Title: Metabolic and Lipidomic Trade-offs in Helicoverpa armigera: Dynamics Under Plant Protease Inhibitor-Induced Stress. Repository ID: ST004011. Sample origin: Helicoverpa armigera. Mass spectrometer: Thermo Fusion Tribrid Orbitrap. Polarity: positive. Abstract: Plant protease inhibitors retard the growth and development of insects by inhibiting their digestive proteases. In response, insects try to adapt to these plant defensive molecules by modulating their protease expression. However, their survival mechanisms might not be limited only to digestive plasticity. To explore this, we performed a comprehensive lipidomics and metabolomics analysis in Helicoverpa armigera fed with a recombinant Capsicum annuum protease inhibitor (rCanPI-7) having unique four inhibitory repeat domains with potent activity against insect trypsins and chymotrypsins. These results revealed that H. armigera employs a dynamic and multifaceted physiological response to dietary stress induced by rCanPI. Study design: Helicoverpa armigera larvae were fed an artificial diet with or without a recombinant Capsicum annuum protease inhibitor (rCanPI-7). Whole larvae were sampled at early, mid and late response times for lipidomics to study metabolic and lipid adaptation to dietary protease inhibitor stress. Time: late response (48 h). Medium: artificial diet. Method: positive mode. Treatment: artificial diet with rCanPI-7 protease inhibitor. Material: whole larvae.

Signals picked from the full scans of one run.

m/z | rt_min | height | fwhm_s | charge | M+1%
302.1477 | 0.64 | 6.2e4 | 9 | - | -
298.0947 | 0.64 | 6.1e4 | 9 | - | -
328.1843 | 0.64 | 6.1e4 | 11 | - | -
523.2513 | 0.64 | 5.5e4 | 11 | - | -
497.2592 | 0.64 | 5.5e4 | 9 | - | -
460.1561 | 0.64 | 5.4e4 | 7 | - | -
258.1430 | 0.64 | 5.4e4 | 9 | - | -
577.2351 | 0.64 | 5.3e4 | 7 | - | -
464.1874 | 0.64 | 4.8e4 | 9 | - | -
392.1790 | 0.64 | 4.1e4 | 11 | - | -
425.1080 | 0.67 | 8.6e5 | 11 | 1 | 20
273.1192 | 0.67 | 8.1e5 | 7 | - | -
257.9911 | 0.67 | 4.2e5 | 7 | - | -
365.1547 | 0.67 | 4.0e5 | 9 | - | -
283.1731 | 0.67 | 3.8e5 | 13 | - | -
263.1371 | 0.67 | 2.6e5 | 11 | - | -
407.0108 | 0.67 | 2.1e5 | 7 | - | -
255.2161 | 0.67 | 1.7e5 | 11 | - | -
283.1147 | 0.67 | 1.6e5 | 9 | - | -
222.9866 | 0.67 | 1.3e5 | 7 | - | -
613.2111 | 0.67 | 1.3e5 | 7 | - | -
412.2066 | 0.67 | 1.3e5 | 11 | - | -
323.1093 | 0.67 | 1.2e5 | 9 | - | -
306.2113 | 0.67 | 1.0e5 | 9 | - | -
518.2344 | 0.67 | 9.8e4 | 9 | - | -
342.2363 | 0.67 | 9.3e4 | 13 | - | -
403.1336 | 0.67 | 8.2e4 | 9 | - | -
798.3865 | 0.67 | 8.1e4 | 7 | - | -
350.2414 | 0.67 | 8.1e4 | 7 | - | -
340.1843 | 0.67 | 7.6e4 | 9 | - | -
326.2052 | 0.67 | 7.5e4 | 11 | - | -
335.1440 | 0.67 | 7.0e4 | 13 | - | -
288.2009 | 0.67 | 6.8e4 | 11 | - | -
317.0974 | 0.67 | 6.5e4 | 7 | - | -
387.2365 | 0.67 | 6.4e4 | 9 | - | -
256.1737 | 0.67 | 6.3e4 | 7 | - | -
439.2885 | 0.67 | 6.1e4 | 9 | - | -
401.2843 | 0.67 | 5.4e4 | 9 | - | -
295.1631 | 0.67 | 5.2e4 | 11 | - | -
260.1950 | 0.67 | 5.2e4 | 11 | - | -
